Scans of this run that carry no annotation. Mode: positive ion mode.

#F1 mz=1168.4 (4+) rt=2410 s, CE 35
916.0 6
930.5 8
931.3 10
951.8 5
952.9 4
1077.1 8
1105.5 9
1107.6 5
1108.7 8
1110.1 5
1111.8 4
1136.7 5
1149.5 6
1186.9 5
1197.6 11
1226.8 4
1274.6 7
1275.4 7
1278.8 7
1281.1 7
1303.4 4
1370.3 5
1394.1 11
1395.4 25
1408.3 20
1441.6 31
1451.0 4
1474.0 6
1479.1 13
1479.7 100
1481.0 8
1482.6 4
1564.9 4
1903.7 4
1911.6 5
1912.4 18

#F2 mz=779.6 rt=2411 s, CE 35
371.2 7
375.4 5
393.4 5
407.4 4
463.3 5
481.4 5
519.6 5
529.3 3
533.4 9
541.3 3
581.5 3
595.2 4
599.6 8
609.6 6
617.0 29
617.7 100
619.4 4
620.5 7
629.6 8
636.1 4
638.6 9
642.1 8
653.7 8
689.7 5
700.4 5
707.9 6
725.6 20
733.3 6
736.2 3
743.4 32
761.1 98
761.9 13

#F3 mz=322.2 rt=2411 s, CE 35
305.0 100

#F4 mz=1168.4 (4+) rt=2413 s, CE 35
796.7 5
873.0 5
889.3 5
921.3 7
930.8 26
931.8 6
939.6 5
1005.7 6
1017.3 5
1034.2 5
1107.3 6
1108.2 11
1108.9 9
1149.8 10
1186.8 6
1193.0 4
1211.4 7
1226.9 22
1227.8 11
1269.1 11
1274.7 28
1279.5 10
1294.9 4
1303.9 14
1307.4 6
1370.8 4
1387.3 6
1395.1 22
1396.0 26
1441.9 91
1443.7 6
1479.7 100
1480.9 13
1694.8 6
1756.8 4
1913.4 16

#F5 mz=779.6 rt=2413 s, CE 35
337.2 3
445.4 6
463.2 4
481.2 9
579.5 3
595.5 4
598.3 4
599.4 6
607.0 4
616.8 5
617.5 100
619.2 4
637.3 5
638.5 4
669.4 4
679.5 3
697.9 4
701.4 4
707.2 6
725.7 8
743.6 22
761.2 75
762.4 4

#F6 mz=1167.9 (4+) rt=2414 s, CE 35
345.1 7
469.5 6
630.3 11
710.8 9
749.8 6
777.1 10
813.1 10
837.9 12
874.1 11
917.4 12
926.7 21
927.6 4
929.8 17
952.2 5
984.8 20
1023.2 11
1066.6 5
1105.2 22
1109.8 28
1149.0 6
1149.7 21
1314.8 12
1370.5 10
1372.7 7
1393.9 20
1395.0 23
1433.8 17
1441.2 30
1478.6 100
1479.6 40
1607.6 13
1616.3 9
1617.0 18
1685.4 9
1912.0 23
1936.5 7

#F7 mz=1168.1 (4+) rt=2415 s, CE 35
929.5 13
930.8 5
939.4 6
951.7 7
989.6 7
1005.4 8
1031.5 6
1105.4 7
1107.9 18
1110.1 5
1137.2 5
1149.1 9
1225.9 14
1227.3 7
1239.9 6
1275.3 12
1278.6 10
1280.3 14
1300.5 10
1301.8 8
1303.2 7
1304.3 15
1394.6 7
1395.3 19
1408.6 6
1441.5 40
1442.5 15
1452.7 8
1473.4 6
1479.3 100
1480.0 69
1481.0 5
1690.1 5
1697.5 10
1843.0 6
1912.3 9

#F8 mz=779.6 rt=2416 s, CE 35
407.3 6
453.3 3
470.6 3
481.3 11
535.3 3
599.3 7
617.5 100
620.5 3
637.3 6
638.4 4
643.8 5
707.5 7
725.3 22
735.3 3
742.6 4
743.6 12
761.3 88
765.1 4

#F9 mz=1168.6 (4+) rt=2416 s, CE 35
883.3 7
931.1 16
1006.5 11
1033.9 10
1067.6 7
1081.8 12
1099.7 26
1105.8 13
1108.2 11
1108.9 16
1110.0 20
1131.8 8
1134.6 9
1227.1 21
1260.0 12
1267.5 15
1268.5 11
1269.8 12
1275.4 21
1301.8 10
1304.5 22
1393.8 8
1395.4 32
1396.3 20
1408.7 10
1409.5 19
1436.2 18
1442.1 42
1443.7 8
1479.9 100
1480.6 34
1504.3 16
1580.9 11
1695.1 11
1721.5 10
1913.9 10

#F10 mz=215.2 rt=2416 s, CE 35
74.0 100
116.0 45

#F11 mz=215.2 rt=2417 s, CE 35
74.0 100
75.0 5
116.0 41

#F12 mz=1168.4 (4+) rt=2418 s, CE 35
832.2 7
931.7 6
1011.8 4
1031.3 3
1063.8 4
1067.0 4
1082.5 4
1107.8 11
1110.1 13
1111.1 5
1123.4 4
1136.6 5
1148.8 4
1149.8 6
1186.8 4
1198.7 6
1227.6 6
1269.4 3
1274.9 9
1275.9 4
1301.2 4
1304.2 15
1394.4 10
1395.4 23
1396.2 5
1408.6 6
1441.8 59
1442.6 9
1452.8 4
1479.7 100
1480.5 14
1481.7 11
1627.1 4
1650.5 3
1816.2 4
1912.5 12

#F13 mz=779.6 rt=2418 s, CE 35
337.4 4
341.5 4
389.1 4
407.3 5
481.3 9
548.0 5
553.3 6
599.1 5
605.4 5
614.4 5
616.9 9
617.5 100
618.5 4
620.1 6
621.4 5
637.2 10
638.3 8
655.5 3
679.6 4
695.4 3
698.7 6
707.4 7
719.2 7
725.7 12
735.4 6
743.4 22
744.4 3
761.4 100
767.5 3

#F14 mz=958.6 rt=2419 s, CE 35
335.4 10
337.3 10
338.3 5
354.9 3
407.1 6
421.4 5
464.1 4
475.7 3
481.3 3
599.5 20
617.5 100
628.2 5
640.7 4
661.4 11
675.3 4
701.3 7
731.2 4
734.4 4
744.5 6
795.5 4
796.4 17
812.4 8
837.6 3
859.4 8
877.5 16
922.8 5
940.3 11
940.9 5
948.7 4

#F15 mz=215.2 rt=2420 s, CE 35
74.0 100
75.0 4
116.0 43

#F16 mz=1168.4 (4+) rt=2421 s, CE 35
883.1 6
931.2 17
932.2 12
1016.2 4
1067.5 9
1105.6 5
1107.5 9
1108.1 14
1110.0 6
1136.2 4
1149.3 7
1226.4 5
1227.2 20
1228.2 5
1260.0 5
1267.6 6
1268.5 6
1274.9 18
1279.3 11
1301.2 7
1305.2 5
1370.4 26
1393.6 5
1395.0 27
1396.0 16
1408.3 22
1409.3 7
1441.4 23
1442.1 7
1451.9 6
1474.4 4
1479.6 100
1480.4 5
1481.1 4
1903.0 7
1912.6 19

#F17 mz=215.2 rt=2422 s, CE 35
74.1 100
75.1 4
116.0 47
117.1 3

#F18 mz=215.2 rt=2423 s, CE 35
74.0 100
75.0 62
116.0 40
117.0 34

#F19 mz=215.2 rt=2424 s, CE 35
74.1 100
75.1 4
116.0 41

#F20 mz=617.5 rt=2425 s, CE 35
335.4 3
337.4 7
339.4 5
491.5 4
505.5 8
507.5 4
519.4 8
525.4 18
533.5 7
543.5 16
547.4 3
561.4 4
581.5 5
599.5 100

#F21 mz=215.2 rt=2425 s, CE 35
74.0 100
75.0 56
116.0 33
117.0 31

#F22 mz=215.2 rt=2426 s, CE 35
74.0 100
75.1 4
116.0 42

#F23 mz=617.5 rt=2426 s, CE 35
261.3 4
335.3 4
337.3 7
339.4 4
391.4 3
491.4 4
505.4 8
507.5 5
519.4 9
525.5 22
533.4 9
543.5 18
561.5 5
581.4 5
599.5 100

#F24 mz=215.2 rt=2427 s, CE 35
74.1 100
75.1 50
116.0 29
117.0 30

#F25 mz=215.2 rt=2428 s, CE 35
74.0 100
75.1 4
116.0 43

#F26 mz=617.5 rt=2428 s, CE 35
335.4 3
337.3 6
339.4 5
491.4 5
505.4 7
507.5 4
519.6 7
525.6 18
533.5 7
543.4 17
559.5 3
561.5 3
581.5 5
599.5 100

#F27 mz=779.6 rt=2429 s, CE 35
345.5 3
388.8 3
407.2 7
423.4 4
449.1 5
463.5 3
481.5 15
499.7 7
503.5 3
545.3 4
570.4 3
598.7 6
599.5 12
615.5 4
616.9 24
617.6 100
657.2 4
681.6 6
689.6 3
695.7 8
701.7 4
707.6 4
719.5 4
725.0 3
725.7 12
743.2 12
743.8 7
750.2 4
761.4 80
762.5 4

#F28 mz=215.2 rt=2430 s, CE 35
74.0 100
75.1 4
116.0 41

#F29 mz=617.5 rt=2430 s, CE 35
335.3 4
337.3 7
339.4 6
491.4 4
505.5 7
507.5 5
519.4 9
525.5 18
533.4 6
543.5 19
547.4 3
561.4 6
581.4 5
599.5 100

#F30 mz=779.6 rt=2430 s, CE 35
385.3 3
407.2 6
599.3 5
617.5 100
629.5 3
638.5 3
707.5 5
725.0 4
725.6 11
735.2 3
742.9 4
743.5 29
760.7 9
761.3 50
762.5 4
770.0 6

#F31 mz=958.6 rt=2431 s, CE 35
337.1 10
343.4 5
421.4 3
435.9 3
500.3 8
538.3 12
571.5 4
599.6 29
617.3 100
617.9 6
625.3 5
636.2 4
660.5 3
661.4 24
680.4 3
700.3 5
701.4 4
702.1 6
704.3 8
716.0 8
738.2 4
775.6 7
854.6 3
876.3 14
877.2 24
880.3 5
882.7 7
898.4 5
900.5 4
922.3 4
940.8 9
941.9 5

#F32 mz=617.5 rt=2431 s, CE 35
337.4 3
340.4 3
379.9 4
387.4 3
417.2 4
491.4 5
492.5 4
505.4 8
506.4 6
508.5 3
519.5 9
520.5 8
525.5 19
526.5 24
533.4 8
534.5 7
543.5 12
544.5 18
547.5 3
548.6 4
561.6 5
562.5 4
582.6 4
599.6 76
600.5 100

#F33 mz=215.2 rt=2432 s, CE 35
74.0 100
75.0 4
116.0 42

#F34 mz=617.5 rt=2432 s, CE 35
335.4 4
337.3 6
339.4 6
491.4 5
505.4 8
507.4 5
519.4 8
525.6 24
533.4 7
543.4 16
547.6 4
561.6 5
581.6 4
599.5 100

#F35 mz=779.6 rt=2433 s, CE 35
271.2 4
278.5 4
337.3 11
371.5 5
407.3 5
429.5 5
437.2 3
463.3 5
481.4 5
499.3 23
546.6 4
549.3 4
563.8 9
597.9 3
599.3 5
611.6 3
613.5 5
617.6 100
620.4 6
637.7 4
638.4 14
697.3 3
701.5 7
707.6 5
725.7 21
743.4 16
747.5 3
761.2 99

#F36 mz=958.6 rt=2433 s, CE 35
279.5 3
365.3 9
475.2 4
581.8 3
588.3 6
589.4 9
599.4 45
601.6 4
617.4 100
618.0 17
636.7 4
648.2 5
660.3 6
661.7 7
675.6 4
696.4 5
701.4 8
779.3 9
795.7 14
796.3 7
812.7 5
817.4 6
833.2 7
835.8 3
855.3 4
860.6 3
877.1 30
877.9 11
912.5 6
915.6 7
940.6 5

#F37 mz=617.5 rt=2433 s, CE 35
340.4 3
491.4 3
492.5 5
505.5 4
506.4 6
519.5 5
520.5 6
525.6 11
526.5 21
533.4 4
534.5 10
543.4 9
544.5 19
562.5 6
582.7 5
599.6 46
600.6 100

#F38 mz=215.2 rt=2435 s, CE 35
74.0 100
75.2 3
116.0 44
197.1 4

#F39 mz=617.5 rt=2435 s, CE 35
335.4 4
337.2 5
339.4 5
491.4 5
505.5 6
507.5 4
519.4 7
525.4 20
533.4 6
543.5 16
561.5 4
581.4 4
599.5 100

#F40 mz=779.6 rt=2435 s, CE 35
281.2 5
337.6 5
407.0 8
424.9 4
435.6 4
481.2 11
499.3 4
533.4 4
599.2 4
617.6 100
638.3 9
681.6 7
683.5 4
689.5 4
707.5 4
725.3 10
735.4 9
743.2 13
743.8 15
761.2 89
770.1 4

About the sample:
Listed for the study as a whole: Physcomitrium patens, blank sample
MS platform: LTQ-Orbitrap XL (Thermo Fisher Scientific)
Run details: organism: Physcomitrium patens; strain: Gransden; tissue: gametophore; treatment: 15N treatment
Title: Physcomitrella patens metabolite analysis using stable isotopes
